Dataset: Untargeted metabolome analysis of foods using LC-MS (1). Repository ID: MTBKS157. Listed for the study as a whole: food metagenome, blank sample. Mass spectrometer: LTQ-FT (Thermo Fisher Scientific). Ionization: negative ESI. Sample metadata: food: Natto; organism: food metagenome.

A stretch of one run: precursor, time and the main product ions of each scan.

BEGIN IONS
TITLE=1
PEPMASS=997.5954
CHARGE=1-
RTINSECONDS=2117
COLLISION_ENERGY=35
552.412 6
867.459 28
868.627 14
952.642 8
953.556 15
966.433 11
967.626 12
978.676 55
979.496 100
980.362 6
END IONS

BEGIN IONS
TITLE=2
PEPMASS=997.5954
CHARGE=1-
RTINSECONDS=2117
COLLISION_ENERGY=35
868.442 5
936.371 6
953.549 8
954.460 14
962.454 9
967.726 6
968.582 62
979.827 43
980.500 100
981.438 7
END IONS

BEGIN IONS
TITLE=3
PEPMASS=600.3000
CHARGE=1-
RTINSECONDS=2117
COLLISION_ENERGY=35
454.408 10
508.268 5
526.301 3
538.382 7
555.466 3
556.373 6
564.368 7
565.408 3
582.317 100
583.455 14
END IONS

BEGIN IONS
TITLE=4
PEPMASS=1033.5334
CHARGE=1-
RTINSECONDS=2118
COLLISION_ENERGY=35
494.459 3
605.411 82
623.530 4
849.521 7
860.416 4
878.566 13
896.592 7
971.519 5
997.454 15
1015.477 100
END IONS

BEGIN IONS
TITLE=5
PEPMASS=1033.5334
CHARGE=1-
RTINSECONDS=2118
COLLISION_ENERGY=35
605.402 96
606.422 32
623.386 6
849.475 8
878.550 13
896.517 7
997.565 14
998.629 9
1015.565 100
1016.532 57
END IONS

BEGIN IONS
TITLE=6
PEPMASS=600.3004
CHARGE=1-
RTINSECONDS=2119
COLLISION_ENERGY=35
454.363 13
508.312 4
538.232 8
555.490 3
556.443 5
564.429 9
565.371 3
581.476 7
582.446 100
583.370 11
END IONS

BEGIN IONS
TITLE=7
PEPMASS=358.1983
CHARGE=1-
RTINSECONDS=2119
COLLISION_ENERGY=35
130.131 1
166.097 1
181.114 1
209.097 1
226.102 3
227.118 3
257.229 15
314.207 100
340.277 20
END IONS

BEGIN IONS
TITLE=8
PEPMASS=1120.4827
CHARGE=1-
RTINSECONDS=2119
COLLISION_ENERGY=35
808.404 5
1040.298 8
1057.495 10
1058.436 16
1075.469 20
1076.465 10
1085.355 5
1101.491 19
1102.450 100
1103.546 12
END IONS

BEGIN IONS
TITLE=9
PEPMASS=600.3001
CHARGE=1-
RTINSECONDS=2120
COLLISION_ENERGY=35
397.271 2
454.308 13
508.326 4
538.290 6
555.384 2
556.398 4
564.342 9
565.442 3
582.328 100
583.468 14
END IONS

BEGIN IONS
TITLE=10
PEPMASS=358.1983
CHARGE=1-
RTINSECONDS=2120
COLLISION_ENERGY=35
129.994 2
166.128 1
209.171 2
226.118 2
227.043 3
257.151 14
314.208 100
340.230 23
END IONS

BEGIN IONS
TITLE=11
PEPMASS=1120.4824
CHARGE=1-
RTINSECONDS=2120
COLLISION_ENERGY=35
1040.260 9
1057.453 16
1058.435 16
1075.435 26
1076.641 10
1084.475 10
1085.328 5
1101.553 26
1102.438 100
1103.441 11
END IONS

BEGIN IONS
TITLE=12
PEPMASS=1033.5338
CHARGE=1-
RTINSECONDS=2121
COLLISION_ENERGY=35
605.406 42
606.431 63
607.394 18
850.484 8
879.533 11
897.562 5
998.545 12
999.541 8
1016.572 100
1017.537 59
END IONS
